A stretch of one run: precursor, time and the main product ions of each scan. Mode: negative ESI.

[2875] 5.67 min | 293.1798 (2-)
{293.1798, 999}  {96.9592, 524}  {272.9988, 44}  {217.5059, 38}  {252.9894, 35}  {301.7000, 26}

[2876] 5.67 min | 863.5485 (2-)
{215.9566, 999}  {213.0144, 362}  {301.7020, 203}  {60.7426, 174}  {435.0225, 147}  {823.6032, 125}  {60.7457, 121}  {441.7010, 100}  {123.2368, 98}  {857.2847, 98}
{287.8737, 91}  {72.1259, 88}  {136.7548, 85}  {160.6586, 82}  {215.9360, 78}

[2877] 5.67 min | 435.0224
{435.0232, 999}  {215.9480, 62}  {347.0112, 29}  {327.0066, 27}  {415.0141, 17}  {395.0088, 9}  {374.9919, 6}  {418.8394, 6}  {421.8033, 6}  {379.4644, 6}
{145.9780, 6}  {140.1864, 6}  {111.0977, 5}  {53.9859, 5}

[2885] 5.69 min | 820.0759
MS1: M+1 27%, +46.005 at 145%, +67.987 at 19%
{820.0760, 999}  {305.2491, 423}  {60.9236, 323}  {701.4992, 230}  {278.0751, 144}  {791.6323, 132}

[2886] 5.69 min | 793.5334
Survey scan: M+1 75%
{279.2340, 999}  {793.5270, 381}  {711.9456, 340}  {60.9306, 213}  {711.7884, 188}  {60.9336, 135}  {375.0085, 128}  {405.8348, 124}  {337.3480, 114}

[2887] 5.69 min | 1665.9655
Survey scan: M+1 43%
{219.0210, 999}  {274.5929, 254}  {1100.4247, 247}  {1156.3911, 233}  {118.0515, 217}  {301.6997, 208}  {134.8683, 194}  {148.9448, 183}

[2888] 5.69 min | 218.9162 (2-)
{160.8416, 999}  {174.9894, 442}  {201.8346, 283}  {129.8662, 240}  {199.0005, 197}  {198.9823, 193}  {178.9924, 174}  {202.8868, 155}  {184.8767, 145}  {170.9871, 133}
{158.8922, 120}  {128.8696, 92}  {127.8698, 84}  {175.0369, 82}  {142.8973, 82}  {201.8791, 78}  {190.9923, 75}  {61.9873, 73}  {60.6058, 73}  {132.9901, 67}

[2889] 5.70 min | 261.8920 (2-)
{219.8455, 999}  {223.8393, 560}  {261.8930, 438}  {246.8691, 425}  {242.9187, 230}  {160.8415, 196}  {228.9024, 185}  {279.8578, 134}  {218.0375, 89}  {210.8923, 80}
{224.9078, 71}  {225.8367, 69}  {202.8870, 68}  {220.8534, 65}  {243.8105, 57}  {184.8763, 53}  {218.0632, 48}  {60.6050, 41}

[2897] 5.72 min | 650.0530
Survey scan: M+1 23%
{650.0504, 999}  {213.0149, 77}  {435.0226, 76}  {436.0254, 61}  {630.0390, 30}  {545.8078, 25}  {631.0831, 23}  {50.0573, 21}

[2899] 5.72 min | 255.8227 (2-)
{219.8455, 999}

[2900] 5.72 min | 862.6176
{218.7727, 999}  {213.0139, 741}  {232.2348, 270}  {71.9334, 267}  {212.0186, 261}

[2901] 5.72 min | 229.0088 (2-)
{229.0100, 999}  {80.9158, 318}  {125.8725, 88}  {209.0033, 52}  {181.8972, 51}  {188.9967, 35}  {218.7625, 34}  {204.8844, 30}  {157.8626, 28}  {100.9251, 27}
{99.9247, 26}  {92.9947, 24}  {202.8877, 22}  {142.9914, 19}  {186.8731, 18}  {161.0013, 17}  {211.1345, 16}  {185.0585, 16}  {140.9953, 15}  {246.9318, 14}
{178.9919, 14}  {60.5790, 13}  {181.0082, 13}

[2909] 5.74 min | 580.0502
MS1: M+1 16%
{580.0500, 999}  {367.0353, 87}  {215.9807, 62}  {216.0060, 21}  {559.0345, 21}  {491.0445, 18}  {560.0464, 16}  {160.8412, 15}  {64.9244, 10}  {550.3196, 10}
{571.8622, 9}  {104.0901, 8}  {195.1325, 7}  {300.1059, 7}

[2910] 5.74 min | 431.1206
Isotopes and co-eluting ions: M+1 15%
{231.0751, 999}  {199.0374, 721}  {173.0579, 492}  {431.1147, 171}  {411.0037, 136}  {219.1174, 130}  {390.9925, 95}  {171.0556, 80}  {231.0091, 56}  {187.0968, 53}
{162.8382, 53}  {143.0489, 49}  {160.8409, 47}

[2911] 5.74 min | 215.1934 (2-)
{125.8725, 999}  {157.8627, 291}  {194.9877, 124}  {126.8801, 80}  {182.8599, 80}  {166.9921, 57}  {219.1219, 52}  {170.8707, 45}

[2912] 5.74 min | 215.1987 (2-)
{125.8725, 999}  {157.8626, 273}  {194.9875, 92}  {126.8802, 69}  {182.8594, 63}  {166.9922, 49}  {122.8932, 43}  {170.8710, 41}

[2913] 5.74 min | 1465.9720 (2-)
{709.0107, 999}  {709.1551, 912}  {137.1512, 620}  {558.0269, 561}  {251.8440, 528}  {463.1048, 523}  {137.1627, 521}  {279.6590, 512}  {156.7343, 511}  {287.5704, 498}

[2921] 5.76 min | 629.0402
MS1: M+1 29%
{629.0395, 999}  {219.1342, 49}  {219.1096, 32}  {609.0413, 27}  {481.0184, 19}  {233.8387, 18}  {78.9509, 17}  {501.0133, 17}  {277.7439, 16}  {306.2916, 15}
{112.8428, 14}

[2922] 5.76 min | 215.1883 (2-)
{125.8724, 999}  {157.8625, 300}  {194.9871, 117}  {182.8588, 92}  {166.9921, 78}  {126.8805, 69}  {219.0169, 51}  {122.8932, 48}

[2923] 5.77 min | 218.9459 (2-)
{160.8416, 999}  {174.9898, 241}  {201.8348, 188}  {198.9997, 181}  {216.0646, 144}  {170.9872, 126}  {216.0916, 118}  {198.9815, 110}  {178.9923, 108}  {129.8665, 108}
{190.9917, 81}  {175.0376, 78}  {127.8694, 76}  {202.8866, 73}  {184.8765, 68}  {201.8792, 60}  {61.9873, 58}  {128.8697, 53}  {132.9897, 45}  {60.7317, 43}
{154.9911, 42}

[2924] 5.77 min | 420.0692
{164.8356, 999}  {420.0706, 354}  {162.8384, 68}  {216.0659, 57}

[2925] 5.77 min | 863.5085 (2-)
{213.0141, 999}  {60.9199, 816}  {701.9373, 516}  {470.6764, 481}  {60.9229, 467}  {702.0516, 432}  {256.4690, 389}  {164.6777, 388}  {90.9960, 352}  {206.9727, 344}
{72.9289, 340}

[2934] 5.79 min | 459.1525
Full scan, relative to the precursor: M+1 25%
{245.0910, 999}  {459.1537, 288}  {216.0982, 178}

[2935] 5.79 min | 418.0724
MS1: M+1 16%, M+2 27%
{162.8386, 999}  {418.0729, 320}

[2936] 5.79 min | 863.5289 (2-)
{216.6934, 999}  {435.0193, 504}  {580.0483, 220}  {367.0128, 169}  {1164.8479, 169}  {930.1054, 163}  {213.0133, 154}  {595.7825, 144}

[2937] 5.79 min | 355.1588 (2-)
{116.9277, 999}  {355.1582, 650}  {99.9249, 484}  {100.9327, 207}  {216.6848, 192}  {115.9200, 189}  {334.9942, 115}  {314.9883, 94}  {84.9376, 89}  {311.1700, 71}
{60.6771, 67}  {343.1597, 53}

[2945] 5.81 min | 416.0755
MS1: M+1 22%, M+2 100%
{160.8416, 999}  {416.0757, 320}

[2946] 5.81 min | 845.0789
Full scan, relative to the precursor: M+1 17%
{845.0707, 999}  {60.9236, 605}  {701.6494, 435}  {357.8303, 258}  {570.1118, 250}  {298.8888, 239}  {60.9268, 239}

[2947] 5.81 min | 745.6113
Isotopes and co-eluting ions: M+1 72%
{301.7051, 999}  {702.0187, 804}  {60.9257, 768}  {479.8241, 511}  {492.1954, 453}  {210.2017, 440}  {337.8871, 407}  {305.9025, 397}  {233.8919, 358}

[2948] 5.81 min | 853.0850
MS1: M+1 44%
{853.0883, 999}  {60.9239, 552}  {701.9668, 361}  {213.0144, 287}  {549.2601, 256}  {279.2314, 242}  {295.1630, 233}  {272.0222, 227}  {113.0340, 205}  {291.7314, 202}
{95.0906, 180}

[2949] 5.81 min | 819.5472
{305.2499, 999}  {819.5427, 420}  {60.9214, 370}  {701.9347, 233}  {739.7833, 160}  {236.1460, 146}  {70.9712, 141}  {375.3075, 137}  {145.9282, 133}  {171.8858, 109}

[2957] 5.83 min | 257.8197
{221.8425, 999}  {219.8455, 455}

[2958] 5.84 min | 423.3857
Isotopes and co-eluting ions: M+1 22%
{423.3854, 999}  {166.8330, 48}  {128.8771, 15}  {402.9885, 15}  {382.9962, 12}  {342.9859, 11}  {127.8697, 10}  {358.2284, 8}

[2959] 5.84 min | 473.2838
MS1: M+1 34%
{473.2831, 999}  {216.0177, 80}  {216.0442, 65}  {412.9905, 32}  {205.1590, 28}  {217.8497, 26}  {173.2030, 16}  {160.8419, 16}

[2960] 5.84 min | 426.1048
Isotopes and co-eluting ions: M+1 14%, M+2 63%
{125.8724, 999}  {381.1061, 647}  {157.8625, 346}  {126.8803, 142}  {426.1058, 63}  {301.7025, 51}  {378.1256, 46}  {96.9593, 40}

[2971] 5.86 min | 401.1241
{162.8929, 999}  {401.1234, 765}  {255.2331, 82}  {161.8934, 77}  {60.9245, 60}  {313.1837, 51}  {340.9832, 50}  {144.8709, 45}  {360.9960, 40}

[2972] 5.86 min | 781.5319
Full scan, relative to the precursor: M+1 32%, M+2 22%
{267.2336, 999}  {781.5320, 502}  {219.0680, 357}  {219.0418, 210}  {289.2958, 132}  {367.3073, 128}  {241.9858, 98}  {300.7621, 95}  {64.0649, 91}

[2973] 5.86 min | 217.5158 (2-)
{127.8695, 999}  {159.8597, 275}  {172.9926, 195}  {158.8464, 182}  {145.0264, 129}  {219.0471, 75}  {128.8772, 74}  {156.8943, 69}  {197.0033, 61}  {181.8968, 53}
{125.8724, 46}  {176.9952, 45}  {172.8674, 41}

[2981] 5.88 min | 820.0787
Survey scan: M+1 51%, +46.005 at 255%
{820.0756, 999}  {215.9194, 708}  {305.2516, 144}  {797.2559, 73}  {466.6541, 65}  {606.0494, 63}  {461.9911, 62}  {71.9127, 58}

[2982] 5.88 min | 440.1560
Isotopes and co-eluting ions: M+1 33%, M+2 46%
{381.1065, 999}  {215.8828, 359}  {158.8461, 348}  {440.1571, 322}  {125.8723, 264}  {126.8803, 251}  {202.8875, 205}  {184.8767, 90}  {162.8388, 78}  {160.8412, 60}
{157.8633, 56}  {256.8990, 53}  {171.9476, 52}  {420.9968, 44}  {429.3729, 41}

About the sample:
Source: Danio rerio
Mass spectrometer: Thermo Q Exactive HF-X Orbitrap
Material: muscle
Time: 4 weeks
Method: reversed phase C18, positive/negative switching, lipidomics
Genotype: tango2 mutant
Run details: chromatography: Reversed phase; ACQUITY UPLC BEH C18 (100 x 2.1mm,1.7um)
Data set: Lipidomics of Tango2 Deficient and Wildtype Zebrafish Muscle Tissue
